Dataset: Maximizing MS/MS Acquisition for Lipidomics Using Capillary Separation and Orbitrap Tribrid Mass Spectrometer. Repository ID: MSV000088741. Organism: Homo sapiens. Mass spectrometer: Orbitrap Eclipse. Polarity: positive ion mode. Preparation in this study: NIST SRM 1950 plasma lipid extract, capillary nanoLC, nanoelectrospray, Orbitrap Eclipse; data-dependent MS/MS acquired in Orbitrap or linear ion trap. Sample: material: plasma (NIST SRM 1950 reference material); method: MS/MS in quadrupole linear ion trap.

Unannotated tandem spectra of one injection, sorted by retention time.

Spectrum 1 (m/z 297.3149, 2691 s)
54.9350 , 304;
56.9320 , 351;
69.0221 , 239;
71.0631 , 135;
73.0380 , 283;
81.0640 , 205;
84.9960 , 151;
90.9980 , 334;
93.0720 , 110;
95.0830 , 112;
97.0741 , 203;
111.0790 , 172;
121.1570 , 89;
133.0620 , 87;
224.9720 , 331;
225.9650 , 106;
227.0120 , 999;
229.0211 , 199;
279.2340 , 118;
280.8770 , 78;
281.1950 , 77;
283.0150 , 156

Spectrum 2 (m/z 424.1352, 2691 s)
56.9400 , 70;
69.0500 , 67;
71.0031 , 233;
89.0261 , 193;
97.0590 , 82;
99.0250 , 999;
100.9670 , 55;
102.1001 , 193;
133.0791 , 103;
195.2120 , 57;
197.2131 , 69;
199.0891 , 51;
202.1691 , 84;
248.0730 , 65;
274.0480 , 51;
284.8560 , 94;
327.0620 , 76;
332.9290 , 60;
353.7150 , 974;
354.3930 , 51;
366.1840 , 58;
381.8530 , 182

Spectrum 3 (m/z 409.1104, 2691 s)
56.9810 , 47;
69.0511 , 39;
83.0311 , 51;
95.1251 , 38;
97.1130 , 35;
109.0521 , 33;
110.9180 , 34;
120.9740 , 70;
167.1320 , 33;
202.1310 , 38;
221.0690 , 37;
229.0260 , 999;
230.9600 , 32;
271.0500 , 776;
280.1910 , 36;
289.0240 , 59;
348.9000 , 59;
352.3460 , 59;
352.7701 , 44;
356.7340 , 83;
382.6880 , 85;
391.3140 , 50

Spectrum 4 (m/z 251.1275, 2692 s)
40.9360 , 24;
56.9330 , 106;
59.0061 , 999;
77.0100 , 27;
81.0941 , 30;
95.0701 , 105;
98.9241 , 233;
117.0651 , 29;
120.0640 , 77;
123.0800 , 24;
130.9921 , 29;
137.0710 , 28;
149.0140 , 252;
151.8900 , 25;
153.1290 , 62;
163.0800 , 54;
174.9721 , 32;
191.0930 , 49;
209.0211 , 36;
223.0260 , 24;
227.0420 , 29;
233.0840 , 100

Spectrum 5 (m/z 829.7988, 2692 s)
70.9711 , 24;
79.0341 , 15;
82.9610 , 16;
85.0311 , 11;
95.0490 , 48;
97.0380 , 16;
109.1180 , 46;
112.0110 , 10;
183.9980 , 128;
225.2550 , 59;
272.2670 , 25;
299.1990 , 31;
341.1431 , 12;
523.4620 , 302;
524.1930 , 30;
569.5231 , 13;
570.6740 , 999;
573.2491 , 16;
646.5331 , 58

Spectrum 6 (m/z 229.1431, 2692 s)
54.9730 , 229;
57.0180 , 144;
67.0550 , 64;
68.9850 , 311;
71.0370 , 90;
72.9391 , 63;
83.0260 , 193;
88.0480 , 243;
95.0410 , 148;
97.0581 , 93;
100.0810 , 999;
101.0390 , 60;
105.0510 , 66;
108.0621 , 129;
109.1350 , 83;
111.0900 , 65;
114.1451 , 189;
115.1350 , 176;
121.1110 , 62;
145.1150 , 65;
150.9530 , 158;
187.1840 , 78

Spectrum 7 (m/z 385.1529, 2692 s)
73.0551 , 247;
73.9710 , 223;
91.0151 , 296;
148.9870 , 278;
150.0400 , 100;
150.9800 , 220;
167.0090 , 192;
221.0560 , 382;
223.0570 , 458;
225.0800 , 687;
226.1161 , 248;
227.0680 , 999;
229.0380 , 132;
238.9671 , 203;
240.0761 , 157;
241.1050 , 700;
297.0020 , 135;
297.9651 , 109;
299.0480 , 112;
299.9440 , 165;
301.0060 , 269;
358.7410 , 573

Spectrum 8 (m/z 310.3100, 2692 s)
54.9640 , 97;
56.9720 , 194;
59.0100 , 450;
59.9540 , 135;
68.9650 , 92;
83.1060 , 100;
85.0470 , 57;
95.1111 , 97;
97.1181 , 240;
101.0640 , 999;
109.0780 , 66;
121.0151 , 86;
123.0850 , 71;
149.0730 , 73;
153.0880 , 60;
180.8771 , 67;
209.1390 , 66;
250.0141 , 137;
265.1090 , 136;
274.2941 , 63;
292.2321 , 61;
293.1810 , 57

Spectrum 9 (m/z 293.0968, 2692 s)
56.9530 , 149;
58.9391 , 101;
97.0270 , 43;
101.0580 , 992;
101.9340 , 51;
120.9660 , 69;
122.9930 , 999;
147.1570 , 63;
149.0271 , 216;
167.0180 , 41;
171.0511 , 57;
174.9791 , 44;
181.0510 , 43;
187.1670 , 44;
191.1741 , 48;
197.0160 , 150;
208.9731 , 81;
232.8990 , 44;
233.2530 , 56;
237.0560 , 129;
250.8341 , 43;
275.1641 , 69

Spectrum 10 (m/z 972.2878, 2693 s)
283.3260 , 263;
328.7631 , 163;
356.4351 , 172;
356.7530 , 164;
384.6851 , 999;
399.3710 , 159;
399.8840 , 226;
426.8290 , 200;
468.7910 , 529;
480.0780 , 231;
498.8050 , 191;
510.9410 , 318;
525.9520 , 299;
526.3890 , 189;
629.9060 , 233;
636.1740 , 408;
637.6050 , 150;
696.0660 , 207;
714.1660 , 176;
756.2270 , 337;
760.1620 , 164;
802.2330 , 258

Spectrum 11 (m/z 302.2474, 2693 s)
54.9320 , 51;
57.0241 , 140;
70.0550 , 43;
70.9741 , 113;
85.0200 , 48;
88.0541 , 59;
95.0741 , 76;
97.0300 , 54;
99.0740 , 999;
102.0901 , 229;
104.9250 , 95;
109.1500 , 79;
123.1000 , 153;
125.0241 , 62;
141.0630 , 71;
163.0340 , 71;
170.1840 , 42;
170.9391 , 43;
175.0121 , 51;
202.0280 , 57;
213.1591 , 172;
257.9890 , 51

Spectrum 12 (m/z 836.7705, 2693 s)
71.0420 , 21;
81.1090 , 14;
86.0280 , 93;
95.0970 , 15;
97.0701 , 13;
124.8701 , 16;
135.1300 , 18;
184.0741 , 999;
184.9000 , 15;
526.6381 , 16;
537.5920 , 44;
549.7560 , 15;
551.7050 , 18;
553.5131 , 13;
563.5720 , 104;
565.5081 , 40;
577.4510 , 25;
577.8440 , 19;
653.6641 , 87;
674.6000 , 19;
776.6200 , 24;
777.5760 , 58

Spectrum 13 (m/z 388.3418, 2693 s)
57.0870 , 158;
71.0950 , 220;
72.9511 , 94;
73.9470 , 41;
90.9830 , 85;
101.0260 , 316;
102.0141 , 70;
110.9840 , 649;
129.0730 , 999;
146.9930 , 547;
151.1800 , 27;
166.7931 , 35;
224.9571 , 33;
225.8650 , 65;
227.1510 , 85;
228.1640 , 53;
241.0701 , 67;
284.9860 , 127;
301.9750 , 42;
355.0331 , 156;
360.7891 , 57;
370.9190 , 27

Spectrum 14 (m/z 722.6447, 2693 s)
74.0230 , 999;
88.0040 , 99;
114.9631 , 40;
124.1300 , 34;
146.8520 , 44;
183.9871 , 159;
185.0171 , 84;
209.1370 , 41;
211.0500 , 44;
279.9501 , 39;
284.0140 , 57;
291.0580 , 35;
353.2010 , 38;
359.0670 , 43;
410.7510 , 53;
494.7760 , 33;
551.3970 , 41;
567.8560 , 40;
580.8680 , 31;
598.3121 , 193;
662.7150 , 47;
704.5460 , 56

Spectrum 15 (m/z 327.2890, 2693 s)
56.9590 , 166;
58.9630 , 65;
71.0470 , 50;
85.0300 , 34;
88.9900 , 41;
94.9670 , 80;
97.0881 , 46;
99.0380 , 999;
109.0730 , 54;
111.0661 , 42;
127.1200 , 43;
152.0520 , 73;
153.0230 , 225;
161.0220 , 36;
170.9100 , 58;
174.9680 , 171;
214.7940 , 36;
215.1590 , 38;
227.9801 , 60;
232.9420 , 288;
251.0070 , 193;
309.0480 , 41

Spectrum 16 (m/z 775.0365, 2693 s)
184.0031 , 87;
238.9931 , 56;
314.3500 , 628;
315.3011 , 999;
355.6980 , 63;
383.9250 , 83;
398.8370 , 65;
424.7340 , 55;
425.7740 , 207;
440.7630 , 78;
467.8750 , 190;
482.9470 , 54;
509.9101 , 348;
513.7680 , 192;
514.6860 , 74;
525.9980 , 66;
541.8251 , 252;
552.0820 , 66;
577.9570 , 157;
590.9210 , 132;
605.0801 , 153;
715.0110 , 217

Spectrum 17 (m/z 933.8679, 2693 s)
81.0040 , 74;
95.0520 , 85;
97.0470 , 99;
109.0760 , 87;
111.0900 , 59;
265.1650 , 92;
266.2881 , 73;
340.1820 , 67;
578.6690 , 44;
591.8431 , 36;
602.4770 , 58;
603.6071 , 278;
604.5320 , 519;
605.2470 , 45;
605.8781 , 48;
632.5700 , 75;
633.6080 , 450;
634.0560 , 61;
634.6691 , 999;
635.4501 , 34;
636.6270 , 74;
782.2760 , 34

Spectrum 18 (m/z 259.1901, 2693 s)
56.9610 , 428;
81.0261 , 462;
93.0351 , 362;
95.0060 , 720;
97.0200 , 294;
101.1020 , 511;
105.0320 , 391;
107.0130 , 279;
109.1090 , 343;
111.0940 , 562;
118.9870 , 415;
121.1181 , 281;
122.9901 , 999;
128.8900 , 341;
133.0611 , 297;
135.0811 , 352;
147.0570 , 799;
149.1070 , 328;
175.2110 , 546;
184.9860 , 386;
217.1610 , 431;
241.0900 , 366

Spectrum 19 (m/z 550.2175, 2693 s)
220.9580 , 52;
222.0971 , 63;
223.1431 , 57;
224.9621 , 53;
226.1000 , 53;
227.1221 , 55;
239.1591 , 125;
240.1280 , 96;
241.1010 , 76;
242.0340 , 40;
296.0760 , 53;
297.1371 , 53;
299.9390 , 44;
356.7160 , 519;
383.7030 , 53;
384.0860 , 49;
385.0001 , 783;
426.2610 , 39;
426.7990 , 999;
440.8760 , 41;
468.9561 , 563;
510.9440 , 238

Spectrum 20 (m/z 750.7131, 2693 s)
71.0610 , 63;
85.0350 , 102;
88.0970 , 999;
100.0510 , 77;
184.1721 , 49;
185.0560 , 43;
285.3360 , 42;
359.4450 , 57;
361.2620 , 79;
390.2001 , 73;
429.2080 , 46;
466.7640 , 49;
481.2730 , 43;
525.7411 , 43;
551.4170 , 86;
607.3820 , 74;
607.9440 , 40;
625.4460 , 46;
626.5930 , 124;
663.5231 , 74;
716.7290 , 40;
732.5151 , 51

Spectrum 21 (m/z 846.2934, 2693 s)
86.0740 , 138;
148.8870 , 183;
166.9441 , 328;
183.9300 , 164;
221.0641 , 999;
224.9990 , 819;
227.1120 , 193;
238.9460 , 986;
281.1760 , 115;
286.1691 , 589;
295.0581 , 553;
299.0930 , 717;
355.1730 , 135;
363.0821 , 160;
368.9670 , 217;
403.9541 , 119;
522.9340 , 115;
549.7810 , 311;
573.5270 , 195;
575.4521 , 224;
691.5490 , 123;
740.3970 , 111

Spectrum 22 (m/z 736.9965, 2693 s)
74.0470 , 115;
87.9940 , 388;
356.7960 , 181;
384.7010 , 344;
398.7010 , 276;
399.8590 , 137;
400.4641 , 124;
426.8621 , 647;
441.8351 , 132;
468.7540 , 452;
469.0930 , 347;
469.9361 , 174;
510.9060 , 617;
511.4261 , 137;
511.9120 , 118;
525.7991 , 266;
552.9210 , 965;
584.8751 , 125;
619.8830 , 218;
658.9630 , 999;
701.3500 , 115;
718.7900 , 200

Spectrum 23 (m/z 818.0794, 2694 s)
86.0661 , 160;
124.9890 , 138;
184.1300 , 999;
187.0301 , 127;
355.0490 , 127;
373.1900 , 114;
410.8831 , 117;
426.8200 , 282;
443.1381 , 133;
453.8850 , 119;
510.7720 , 221;
511.9201 , 172;
527.1830 , 173;
550.6690 , 157;
585.0180 , 122;
597.8750 , 120;
625.6780 , 107;
634.4490 , 119;
664.0220 , 131;
705.3320 , 120;
774.5470 , 110;
800.0830 , 243

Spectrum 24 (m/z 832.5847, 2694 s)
72.9100 , 43;
83.9400 , 36;
86.0100 , 174;
146.9440 , 128;
150.9940 , 51;
182.0750 , 54;
184.0941 , 999;
239.0761 , 35;
341.1380 , 51;
355.0351 , 110;
359.0270 , 95;
418.9091 , 36;
489.0941 , 38;
535.5270 , 35;
540.3950 , 37;
561.4850 , 47;
571.4420 , 74;
627.5261 , 85;
649.4800 , 972;
649.9410 , 154;
696.3010 , 33;
773.5720 , 397

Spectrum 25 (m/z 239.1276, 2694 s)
54.9350 , 82;
56.9370 , 451;
58.9280 , 103;
67.0070 , 105;
69.0281 , 185;
73.0250 , 402;
81.0890 , 102;
88.9921 , 282;
91.0440 , 755;
95.0400 , 205;
97.0681 , 101;
104.9181 , 360;
109.0891 , 182;
123.0780 , 193;
133.0401 , 236;
149.0290 , 121;
150.9881 , 117;
163.0560 , 141;
165.0630 , 103;
182.9951 , 92;
211.0380 , 89;
221.0470 , 999

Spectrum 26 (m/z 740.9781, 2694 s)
155.0280 , 142;
183.9761 , 999;
185.8380 , 149;
354.7710 , 150;
385.7990 , 139;
410.0751 , 205;
424.7801 , 237;
444.7661 , 200;
467.5310 , 230;
481.5561 , 154;
493.9440 , 225;
495.5441 , 211;
508.9220 , 334;
509.6701 , 154;
535.7830 , 205;
536.1520 , 234;
562.1420 , 135;
604.4020 , 169;
608.4081 , 281;
617.9510 , 657;
722.6360 , 175;
723.2890 , 200

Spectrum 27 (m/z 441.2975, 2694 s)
56.9691 , 60;
68.9730 , 28;
88.0600 , 28;
99.0260 , 999;
102.0240 , 112;
109.0790 , 28;
111.1130 , 36;
121.1570 , 38;
129.1191 , 28;
135.0770 , 35;
149.0090 , 30;
159.0460 , 107;
181.0500 , 66;
199.1670 , 46;
203.0951 , 36;
265.2120 , 89;
284.1561 , 32;
315.1951 , 29;
352.1100 , 404;
381.2440 , 123;
423.2270 , 63;
424.4220 , 38

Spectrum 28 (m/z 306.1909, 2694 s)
54.9100 , 55;
56.9690 , 73;
72.9911 , 95;
88.0930 , 844;
89.0980 , 81;
99.1130 , 999;
107.1410 , 66;
113.0360 , 80;
135.1540 , 71;
135.8841 , 48;
162.9221 , 58;
173.8821 , 43;
183.1591 , 39;
215.1820 , 59;
227.0681 , 42;
246.2700 , 80;
253.2660 , 39;
260.1170 , 53;
271.2280 , 44;
276.8700 , 38;
287.9780 , 47;
289.0651 , 52

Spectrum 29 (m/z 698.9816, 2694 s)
149.0230 , 696;
150.0071 , 257;
166.9860 , 294;
221.0941 , 720;
222.0060 , 280;
225.0760 , 999;
226.1860 , 201;
226.8220 , 234;
239.0130 , 870;
240.0450 , 614;
280.9701 , 160;
295.0570 , 693;
296.1260 , 363;
298.9431 , 697;
299.9550 , 401;
314.0280 , 175;
369.1100 , 416;
370.0980 , 355;
472.8220 , 220;
532.8231 , 197;
556.8550 , 167;
634.9790 , 378

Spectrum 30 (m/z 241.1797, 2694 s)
54.9430 , 429;
56.9990 , 999;
69.0200 , 700;
71.0110 , 224;
73.0140 , 154;
80.9950 , 155;
85.0560 , 168;
95.0360 , 223;
96.9870 , 468;
105.0810 , 196;
107.0530 , 319;
111.0930 , 322;
121.1440 , 200;
123.1191 , 259;
125.0800 , 187;
156.9570 , 196;
167.0770 , 134;
184.0640 , 150;
185.2170 , 246;
198.9310 , 127;
212.9821 , 155;
223.1320 , 407

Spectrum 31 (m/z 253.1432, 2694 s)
54.8911 , 171;
56.9260 , 869;
68.9270 , 479;
70.9311 , 347;
81.0660 , 260;
83.0571 , 284;
95.0450 , 416;
97.0420 , 261;
99.0030 , 999;
109.1330 , 330;
123.0640 , 376;
133.1390 , 176;
137.0950 , 275;
141.1190 , 778;
146.9841 , 186;
158.9790 , 114;
178.9720 , 378;
193.0461 , 135;
197.1570 , 998;
211.1351 , 151;
224.8901 , 120;
235.1400 , 182

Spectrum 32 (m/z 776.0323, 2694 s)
315.3380 , 418;
316.3370 , 371;
384.6861 , 440;
399.8020 , 175;
400.7260 , 251;
426.8311 , 627;
441.9010 , 353;
468.8900 , 471;
483.6770 , 147;
484.0380 , 203;
484.7910 , 135;
510.9620 , 999;
514.7720 , 627;
526.9070 , 160;
541.8400 , 139;
542.8290 , 569;
564.8980 , 216;
578.6851 , 170;
579.0460 , 264;
592.1810 , 142;
606.0690 , 413;
715.9910 , 660

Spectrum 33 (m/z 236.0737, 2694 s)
44.9380 , 48;
56.0070 , 90;
56.9851 , 457;
57.9400 , 81;
58.9491 , 100;
74.0390 , 41;
77.0870 , 100;
95.0441 , 427;
95.9641 , 29;
104.0510 , 110;
105.0291 , 82;
113.0331 , 33;
133.0570 , 62;
135.0740 , 47;
140.9870 , 437;
159.0871 , 50;
161.8690 , 38;
179.1450 , 116;
180.1150 , 269;
190.0091 , 40;
218.0340 , 26;
219.0531 , 999

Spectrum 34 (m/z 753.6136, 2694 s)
81.0440 , 19;
86.0150 , 39;
184.0441 , 999;
185.0650 , 377;
186.0161 , 120;
354.4141 , 14;
436.3530 , 11;
489.0171 , 10;
513.1030 , 11;
570.5460 , 93;
572.4510 , 11;
684.7150 , 10

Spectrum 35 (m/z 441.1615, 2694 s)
56.9070 , 48;
95.0671 , 48;
99.0550 , 999;
102.1011 , 146;
110.9911 , 56;
135.1661 , 49;
153.0081 , 52;
159.0081 , 130;
181.1030 , 54;
199.0590 , 38;
203.2560 , 37;
247.1531 , 45;
265.1010 , 55;
352.0290 , 301;
355.0710 , 43;
355.8080 , 40;
356.7390 , 395;
370.9080 , 101;
371.3350 , 46;
381.2041 , 104;
398.9880 , 85;
423.3181 , 72

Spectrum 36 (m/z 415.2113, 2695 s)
73.0651 , 38;
81.0371 , 32;
85.0540 , 77;
88.0790 , 112;
90.9740 , 144;
92.0530 , 35;
101.0741 , 31;
102.0701 , 147;
110.9750 , 63;
119.0550 , 999;
120.0960 , 601;
123.1241 , 62;
128.9580 , 102;
147.0831 , 64;
151.1790 , 29;
216.1790 , 94;
255.0350 , 69;
322.0570 , 35;
344.9041 , 49;
345.8580 , 88;
346.2020 , 45;
398.3000 , 37

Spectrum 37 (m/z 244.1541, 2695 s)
54.9510 , 699;
56.9720 , 62;
73.0260 , 209;
81.0290 , 37;
83.0950 , 999;
95.0900 , 39;
97.1240 , 43;
100.0260 , 45;
112.0240 , 32;
127.0530 , 34;
132.0510 , 28;
135.1050 , 33;
141.0340 , 43;
143.9870 , 33;
159.9250 , 127;
162.0771 , 29;
163.2000 , 29;
170.1510 , 37;
188.1691 , 42;
213.9950 , 28;
216.0061 , 79;
226.0421 , 54

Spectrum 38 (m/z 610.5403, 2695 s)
72.9460 , 41;
91.0790 , 57;
95.0910 , 50;
102.0500 , 43;
148.9590 , 71;
221.1361 , 73;
239.0860 , 100;
257.2300 , 109;
284.9430 , 122;
299.0240 , 109;
311.3501 , 50;
313.2451 , 80;
337.1300 , 72;
339.2770 , 82;
355.0951 , 448;
355.7440 , 46;
418.7360 , 51;
419.1580 , 47;
468.6770 , 47;
510.9590 , 54;
575.4481 , 111;
610.5341 , 999

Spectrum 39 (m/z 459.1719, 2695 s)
73.0261 , 349;
74.0440 , 179;
135.1340 , 289;
149.0290 , 938;
149.9811 , 215;
159.0340 , 837;
167.0080 , 621;
168.1250 , 184;
221.0650 , 453;
222.1330 , 322;
225.0120 , 999;
226.0100 , 759;
239.1850 , 770;
240.0560 , 495;
281.1660 , 185;
295.8730 , 240;
296.2931 , 283;
298.9380 , 567;
299.3170 , 328;
300.1090 , 739;
383.1340 , 173;
383.4650 , 725

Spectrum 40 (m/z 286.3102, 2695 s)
54.9670 , 101;
57.0850 , 999;
68.9961 , 222;
70.9230 , 330;
83.0510 , 98;
85.0821 , 196;
88.0970 , 112;
97.0130 , 276;
109.0160 , 152;
111.0581 , 149;
127.1330 , 93;
146.0301 , 98;
152.9900 , 140;
173.0841 , 101;
205.0850 , 89;
226.1690 , 300;
240.0110 , 92;
240.9840 , 94;
244.0110 , 147;
251.0370 , 105;
253.8230 , 99;
269.0280 , 127

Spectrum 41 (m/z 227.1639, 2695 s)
54.9720 , 999;
56.9871 , 56;
69.1000 , 72;
71.0790 , 23;
72.9640 , 200;
82.9921 , 502;
85.0001 , 35;
93.0231 , 24;
95.0261 , 74;
97.0690 , 33;
105.0840 , 22;
106.9830 , 50;
111.0810 , 28;
120.0810 , 28;
121.0571 , 50;
125.1200 , 28;
139.0241 , 33;
143.0740 , 22;
148.9710 , 31;
153.1100 , 30;
185.1511 , 27;
209.1001 , 60

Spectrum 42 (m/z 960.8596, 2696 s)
86.0510 , 144;
96.8960 , 135;
100.1291 , 999;
149.8730 , 121;
270.2790 , 115;
357.1240 , 203;
478.8500 , 127;
495.5480 , 115;
507.2301 , 135;
523.3370 , 161;
533.4700 , 159;
551.8071 , 123;
596.8221 , 123;
607.7081 , 288;
646.4730 , 135;
655.4080 , 196;
689.6470 , 185;
691.4800 , 399;
722.7840 , 133;
736.9830 , 120;
762.1980 , 133;
847.9030 , 132

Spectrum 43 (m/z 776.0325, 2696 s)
358.6820 , 236;
373.0090 , 283;
385.1860 , 270;
386.8990 , 244;
401.8370 , 204;
428.8230 , 600;
470.8120 , 757;
474.9090 , 184;
485.7411 , 455;
511.8441 , 228;
513.0430 , 999;
516.9061 , 259;
524.0850 , 201;
544.7891 , 311;
545.4241 , 241;
566.0000 , 184;
580.9590 , 576;
593.8590 , 443;
608.0101 , 530;
717.8491 , 746;
743.1360 , 244;
760.8411 , 210

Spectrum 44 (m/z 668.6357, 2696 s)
73.9791 , 160;
80.9840 , 108;
95.1140 , 88;
108.9841 , 89;
119.0290 , 174;
121.1130 , 88;
147.0830 , 158;
187.1061 , 98;
219.0921 , 137;
244.3080 , 163;
245.2131 , 96;
248.2710 , 235;
257.2460 , 110;
258.3210 , 96;
369.4320 , 529;
371.4050 , 999;
455.0770 , 85;
468.3060 , 81;
505.1050 , 83;
599.3530 , 84;
635.7850 , 88;
652.6090 , 113

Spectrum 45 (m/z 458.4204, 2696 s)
56.9610 , 101;
73.9000 , 254;
88.0090 , 708;
97.0090 , 246;
103.1361 , 152;
126.9581 , 879;
133.1130 , 91;
153.0070 , 428;
165.1170 , 96;
171.1780 , 97;
177.2250 , 108;
180.8990 , 418;
181.2120 , 283;
185.0931 , 269;
199.0910 , 276;
203.2200 , 762;
308.2690 , 999;
315.2240 , 209;
358.6711 , 161;
359.1550 , 116;
372.9220 , 134;
387.4101 , 157

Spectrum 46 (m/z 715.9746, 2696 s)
356.6790 , 229;
384.7820 , 468;
398.8101 , 154;
399.7130 , 161;
400.7480 , 354;
426.8600 , 657;
468.8320 , 636;
483.9770 , 190;
495.8710 , 137;
496.8060 , 136;
510.9271 , 999;
514.8401 , 268;
525.9730 , 149;
536.8460 , 171;
543.0060 , 218;
550.9720 , 147;
564.8480 , 149;
578.8940 , 471;
579.2120 , 270;
591.9841 , 190;
605.9610 , 311;
655.9531 , 138

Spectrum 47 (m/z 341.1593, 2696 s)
54.9100 , 59;
56.9870 , 199;
71.0340 , 115;
72.9520 , 999;
75.0141 , 32;
81.0040 , 67;
83.0810 , 32;
85.0190 , 70;
91.0960 , 995;
95.0270 , 94;
97.1020 , 49;
99.1050 , 578;
107.0910 , 36;
108.9651 , 31;
155.0551 , 30;
168.9311 , 31;
185.1830 , 28;
245.2151 , 34;
268.2820 , 32;
285.1680 , 53;
323.3311 , 33;
325.0610 , 383

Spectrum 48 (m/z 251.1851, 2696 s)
56.9921 , 544;
58.9590 , 999;
60.0590 , 330;
96.0640 , 98;
101.0460 , 405;
117.9991 , 143;
120.0091 , 118;
120.9411 , 102;
140.0260 , 107;
148.9720 , 290;
149.9261 , 282;
170.0950 , 90;
177.1860 , 109;
192.0350 , 203;
195.8170 , 179;
196.2070 , 374;
206.0510 , 231;
209.8470 , 117;
224.2440 , 235;
230.0891 , 116;
234.0950 , 646;
235.0230 , 770

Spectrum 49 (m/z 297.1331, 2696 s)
57.0171 , 300;
68.9970 , 167;
71.0300 , 130;
73.0740 , 229;
75.0331 , 91;
81.0861 , 180;
82.9661 , 115;
85.0321 , 76;
91.0460 , 258;
93.0610 , 84;
95.0710 , 121;
97.0960 , 105;
111.0411 , 93;
121.1100 , 78;
181.1460 , 67;
199.1650 , 75;
225.0780 , 349;
226.1411 , 180;
226.9870 , 999;
229.0031 , 144;
281.0000 , 161;
282.9670 , 151

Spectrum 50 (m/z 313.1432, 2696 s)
54.9090 , 156;
56.9230 , 215;
69.0340 , 101;
78.9321 , 97;
81.0070 , 302;
91.0721 , 741;
92.0680 , 370;
93.0070 , 156;
97.1001 , 258;
110.9600 , 119;
121.1120 , 561;
139.0930 , 999;
149.0110 , 593;
149.9930 , 207;
151.0080 , 175;
159.0630 , 130;
187.1561 , 123;
203.0390 , 865;
223.0840 , 95;
224.9030 , 119;
226.0390 , 321;
226.9000 , 116

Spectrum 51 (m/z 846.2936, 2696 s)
73.9700 , 545;
149.0720 , 429;
150.0130 , 233;
166.9411 , 447;
221.1210 , 413;
221.9420 , 317;
224.9511 , 586;
238.9180 , 999;
240.1070 , 329;
282.0951 , 224;
294.9160 , 300;
298.9790 , 843;
299.9750 , 609;
328.2750 , 339;
356.6770 , 280;
369.1181 , 399;
386.2561 , 283;
548.5350 , 434;
549.4490 , 329;
550.9061 , 268;
573.4440 , 305;
577.0870 , 267

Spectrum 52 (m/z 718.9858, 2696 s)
384.9440 , 408;
426.8361 , 271;
427.4770 , 191;
428.8800 , 236;
440.0880 , 193;
468.9261 , 694;
484.9871 , 189;
495.7411 , 225;
500.9711 , 188;
510.9850 , 475;
511.8720 , 228;
513.8680 , 228;
524.8071 , 254;
526.8900 , 192;
547.4921 , 206;
552.9681 , 323;
553.9010 , 196;
567.8921 , 220;
609.0641 , 253;
616.8361 , 186;
659.0640 , 999;
718.9761 , 426

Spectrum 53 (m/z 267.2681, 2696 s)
54.9471 , 90;
56.9520 , 999;
69.0840 , 213;
70.9970 , 130;
81.0321 , 101;
95.0010 , 226;
98.9690 , 217;
100.9620 , 102;
109.0400 , 210;
111.1041 , 100;
123.0600 , 177;
133.0871 , 188;
137.0880 , 140;
147.0700 , 109;
149.0170 , 139;
151.0660 , 186;
153.1131 , 109;
165.0540 , 140;
169.1820 , 93;
179.0970 , 85;
193.0461 , 142;
249.1510 , 137

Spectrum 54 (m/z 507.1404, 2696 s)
86.1071 , 104;
123.1070 , 999;
124.0851 , 277;
135.1001 , 75;
137.0771 , 95;
140.1100 , 73;
161.0400 , 57;
254.9111 , 75;
276.9990 , 75;
284.7050 , 78;
353.0120 , 90;
353.8930 , 245;
367.6601 , 145;
381.4350 , 217;
381.8830 , 828;
383.1490 , 91;
412.0871 , 129;
423.7470 , 488;
424.2770 , 77;
448.3971 , 65;
465.8450 , 109;
479.7720 , 127

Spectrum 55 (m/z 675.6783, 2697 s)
109.1100 , 108;
135.0961 , 184;
147.0091 , 251;
149.0960 , 110;
161.1360 , 243;
175.1151 , 124;
184.0520 , 313;
233.2770 , 127;
243.1730 , 165;
257.1501 , 129;
355.7970 , 269;
383.9280 , 619;
399.6800 , 170;
425.7770 , 375;
426.1711 , 154;
440.8110 , 181;
467.8540 , 688;
482.8030 , 290;
509.9290 , 675;
524.9510 , 602;
551.9691 , 999;
583.9030 , 198

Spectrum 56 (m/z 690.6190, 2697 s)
71.0541 , 27;
81.0020 , 29;
109.1340 , 50;
111.0030 , 40;
121.0440 , 28;
135.0690 , 60;
146.9420 , 115;
149.1400 , 36;
161.1390 , 139;
175.0080 , 52;
184.1840 , 145;
203.0821 , 43;
243.2691 , 81;
257.2431 , 63;
313.3631 , 28;
369.0440 , 32;
369.3940 , 999;
506.7881 , 39;
507.4370 , 32;
511.9130 , 28;
521.8391 , 26;
548.8901 , 85

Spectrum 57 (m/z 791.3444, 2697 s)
86.1180 , 15;
97.0210 , 12;
121.0600 , 10;
125.0551 , 14;
184.0461 , 417;
264.2331 , 35;
314.2940 , 524;
315.3550 , 999;
498.3910 , 11;
651.5600 , 36;
733.6431 , 24;
734.0840 , 10;
774.6700 , 17;
775.2800 , 336;
775.7910 , 20

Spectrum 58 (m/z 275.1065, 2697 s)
44.9440 , 72;
56.9170 , 161;
68.9370 , 85;
71.0241 , 113;
81.0730 , 81;
83.1020 , 91;
95.0570 , 127;
104.9670 , 999;
109.0910 , 196;
111.0631 , 84;
120.9980 , 106;
123.1100 , 191;
135.0321 , 75;
146.9960 , 75;
149.0190 , 224;
151.1311 , 77;
159.0590 , 88;
165.1921 , 99;
196.9610 , 345;
201.1150 , 106;
214.9750 , 105;
257.2830 , 210

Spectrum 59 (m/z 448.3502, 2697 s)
56.9630 , 275;
57.9500 , 161;
71.0261 , 380;
72.0520 , 255;
85.0520 , 454;
86.1000 , 183;
91.0080 , 172;
99.0491 , 233;
123.1290 , 153;
148.9751 , 999;
149.9620 , 426;
167.0331 , 218;
170.9420 , 153;
227.1010 , 165;
328.1240 , 157;
344.0110 , 217;
358.9870 , 150;
360.1681 , 174;
360.7320 , 165;
361.2400 , 196;
362.0490 , 728;
376.8730 , 150

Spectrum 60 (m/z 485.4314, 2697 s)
58.9421 , 999;
85.0340 , 74;
101.1180 , 101;
102.0841 , 719;
117.1271 , 72;
137.1400 , 87;
201.8750 , 103;
202.2151 , 175;
284.1140 , 142;
296.9650 , 91;
298.9880 , 83;
356.7381 , 143;
358.0450 , 137;
371.3750 , 98;
374.1470 , 155;
384.7360 , 65;
385.3290 , 85;
402.0450 , 177;
425.2330 , 93;
429.8720 , 67;
443.7800 , 122;
449.1400 , 95

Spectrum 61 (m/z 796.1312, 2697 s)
102.0820 , 999;
108.9640 , 50;
121.0020 , 40;
183.9850 , 621;
354.8690 , 53;
410.0991 , 56;
426.8170 , 40;
442.7230 , 55;
468.9290 , 68;
484.2411 , 45;
511.2360 , 58;
511.9480 , 42;
522.4290 , 100;
525.7500 , 41;
552.8490 , 109;
575.6640 , 38;
585.0270 , 148;
634.8010 , 61;
635.1980 , 39;
668.1910 , 53;
719.5641 , 108;
737.5470 , 81

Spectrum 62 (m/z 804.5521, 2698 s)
86.0940 , 130;
117.0470 , 21;
147.0101 , 206;
184.0470 , 271;
186.0881 , 22;
267.9541 , 21;
290.1351 , 23;
313.2390 , 55;
460.0861 , 25;
489.4391 , 22;
495.2350 , 23;
508.5471 , 21;
519.4501 , 21;
524.7960 , 23;
550.9930 , 21;
551.3550 , 39;
599.2750 , 20;
599.6151 , 162;
621.5320 , 999;
671.5160 , 22;
745.5800 , 298;
769.1410 , 27

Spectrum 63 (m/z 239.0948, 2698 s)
56.9210 , 282;
58.9700 , 144;
72.8871 , 264;
80.9960 , 109;
89.0130 , 257;
90.9710 , 212;
91.9060 , 192;
93.0260 , 136;
97.0460 , 271;
103.0360 , 153;
106.0060 , 119;
109.1220 , 176;
133.1080 , 106;
140.1691 , 132;
145.1870 , 187;
149.0561 , 101;
157.9330 , 144;
161.1550 , 112;
198.2141 , 137;
212.2190 , 330;
222.1131 , 999;
222.9561 , 178
